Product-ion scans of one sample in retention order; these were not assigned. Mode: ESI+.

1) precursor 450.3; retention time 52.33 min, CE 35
m/z:126.9, I:10 / m/z:149.0, I:47 / m/z:167.1, I:15 / m/z:169.0, I:14 / m/z:175.3, I:5 / m/z:209.2, I:7 / m/z:215.2, I:5 / m/z:225.1, I:6 / m/z:255.4, I:5 / m/z:260.8, I:9 / m/z:274.9, I:5 / m/z:279.1, I:65 / m/z:351.2, I:5 / m/z:369.1, I:14 / m/z:371.3, I:10 / m/z:376.0, I:6 / m/z:387.1, I:32 / m/z:404.3, I:14 / m/z:405.1, I:100 / m/z:408.3, I:6 / m/z:431.8, I:22 / m/z:432.5, I:20

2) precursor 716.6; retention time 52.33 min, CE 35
m/z:554.4, I:26 / m/z:653.4, I:100

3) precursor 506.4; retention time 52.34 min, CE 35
m/z:443.3, I:12 / m/z:461.2, I:100

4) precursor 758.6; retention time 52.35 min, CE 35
m/z:600.4, I:100 / m/z:601.5, I:21

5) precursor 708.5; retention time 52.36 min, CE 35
m/z:607.3, I:11 / m/z:608.3, I:4 / m/z:663.4, I:100 / m/z:664.4, I:28

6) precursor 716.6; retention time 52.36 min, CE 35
m/z:554.5, I:33 / m/z:635.6, I:4 / m/z:652.8, I:14 / m/z:653.5, I:100

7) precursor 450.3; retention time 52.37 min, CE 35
m/z:127.0, I:11 / m/z:149.2, I:42 / m/z:155.2, I:5 / m/z:167.1, I:10 / m/z:169.2, I:6 / m/z:209.2, I:6 / m/z:251.2, I:5 / m/z:260.2, I:5 / m/z:260.9, I:5 / m/z:275.1, I:6 / m/z:279.1, I:24 / m/z:351.2, I:9 / m/z:353.1, I:8 / m/z:358.5, I:4 / m/z:369.3, I:13 / m/z:371.0, I:4 / m/z:386.9, I:18 / m/z:404.9, I:100 / m/z:431.3, I:5 / m/z:432.3, I:18

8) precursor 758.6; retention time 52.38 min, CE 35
m/z:281.2, I:4 / m/z:599.6, I:17 / m/z:600.5, I:100 / m/z:601.5, I:25 / m/z:695.6, I:6

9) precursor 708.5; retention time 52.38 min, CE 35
m/z:607.3, I:9 / m/z:608.4, I:12 / m/z:663.4, I:82 / m/z:664.4, I:100

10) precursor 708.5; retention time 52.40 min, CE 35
m/z:607.3, I:11 / m/z:663.4, I:100 / m/z:664.4, I:20

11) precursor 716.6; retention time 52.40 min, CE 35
m/z:554.5, I:25 / m/z:653.4, I:100

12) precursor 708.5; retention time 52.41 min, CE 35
m/z:607.3, I:12 / m/z:608.4, I:10 / m/z:663.4, I:100 / m/z:664.3, I:82

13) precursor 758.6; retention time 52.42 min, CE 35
m/z:281.3, I:5 / m/z:599.4, I:11 / m/z:600.5, I:100 / m/z:601.6, I:21 / m/z:694.4, I:5 / m/z:695.5, I:5

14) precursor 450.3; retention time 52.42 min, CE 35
m/z:137.1, I:4 / m/z:139.1, I:5 / m/z:149.0, I:81 / m/z:153.1, I:5 / m/z:155.1, I:6 / m/z:167.1, I:11 / m/z:169.1, I:7 / m/z:171.0, I:6 / m/z:183.2, I:5 / m/z:239.1, I:5 / m/z:251.3, I:5 / m/z:260.4, I:25 / m/z:274.8, I:14 / m/z:279.0, I:25 / m/z:351.5, I:6 / m/z:359.1, I:10 / m/z:369.0, I:10 / m/z:377.3, I:13 / m/z:387.1, I:29 / m/z:404.1, I:8 / m/z:405.0, I:100 / m/z:432.3, I:13

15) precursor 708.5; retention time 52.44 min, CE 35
m/z:607.3, I:11 / m/z:663.4, I:100 / m/z:664.4, I:20

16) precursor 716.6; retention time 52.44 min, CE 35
m/z:554.5, I:33 / m/z:652.8, I:15 / m/z:653.5, I:100

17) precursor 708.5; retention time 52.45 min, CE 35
m/z:607.3, I:12 / m/z:608.4, I:6 / m/z:663.4, I:100 / m/z:664.4, I:52

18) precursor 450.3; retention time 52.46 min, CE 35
m/z:127.0, I:4 / m/z:149.0, I:75 / m/z:260.1, I:11 / m/z:260.8, I:15 / m/z:274.8, I:8 / m/z:279.0, I:13 / m/z:387.1, I:10 / m/z:404.2, I:10 / m/z:405.0, I:100 / m/z:432.3, I:5

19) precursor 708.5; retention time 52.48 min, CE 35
m/z:607.3, I:12 / m/z:663.4, I:100 / m/z:664.3, I:23

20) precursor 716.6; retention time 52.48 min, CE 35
m/z:554.4, I:25 / m/z:652.9, I:10 / m/z:653.5, I:100

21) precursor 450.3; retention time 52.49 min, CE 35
m/z:149.0, I:97 / m/z:167.1, I:4 / m/z:260.1, I:16 / m/z:260.9, I:23 / m/z:274.4, I:4 / m/z:275.1, I:11 / m/z:278.8, I:9 / m/z:369.1, I:7 / m/z:387.0, I:10 / m/z:404.5, I:39 / m/z:405.2, I:100 / m/z:431.9, I:5

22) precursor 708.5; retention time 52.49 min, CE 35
m/z:607.4, I:11 / m/z:608.4, I:9 / m/z:663.4, I:100 / m/z:664.4, I:70

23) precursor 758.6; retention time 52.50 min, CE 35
m/z:600.4, I:100 / m/z:601.6, I:19 / m/z:695.5, I:5 / m/z:713.4, I:5

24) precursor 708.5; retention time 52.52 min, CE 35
m/z:607.3, I:12 / m/z:663.4, I:100 / m/z:664.4, I:16

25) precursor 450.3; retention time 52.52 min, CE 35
m/z:149.1, I:89 / m/z:260.6, I:33 / m/z:274.9, I:10 / m/z:279.0, I:8 / m/z:387.0, I:6 / m/z:404.3, I:17 / m/z:404.9, I:100

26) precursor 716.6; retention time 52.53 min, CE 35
m/z:554.5, I:18 / m/z:653.5, I:100

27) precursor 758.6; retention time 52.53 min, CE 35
m/z:281.2, I:5 / m/z:599.9, I:33 / m/z:600.6, I:100 / m/z:601.5, I:21 / m/z:695.6, I:6 / m/z:712.1, I:6

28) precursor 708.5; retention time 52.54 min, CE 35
m/z:607.4, I:12 / m/z:608.4, I:11 / m/z:663.4, I:100 / m/z:664.4, I:94

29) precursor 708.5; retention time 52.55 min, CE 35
m/z:607.4, I:12 / m/z:663.3, I:100 / m/z:664.3, I:25

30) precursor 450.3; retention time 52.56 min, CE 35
m/z:149.1, I:81 / m/z:259.8, I:6 / m/z:260.7, I:25 / m/z:274.9, I:8 / m/z:279.1, I:11 / m/z:387.2, I:5 / m/z:404.2, I:9 / m/z:404.9, I:100

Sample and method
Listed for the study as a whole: Medicago truncatula, blank sample
Acquired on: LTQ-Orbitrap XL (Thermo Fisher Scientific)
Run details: cultivar: Jemalong A17; organism: Medicago truncatula; treatment: Unlabeled; tissue: shoot
Project: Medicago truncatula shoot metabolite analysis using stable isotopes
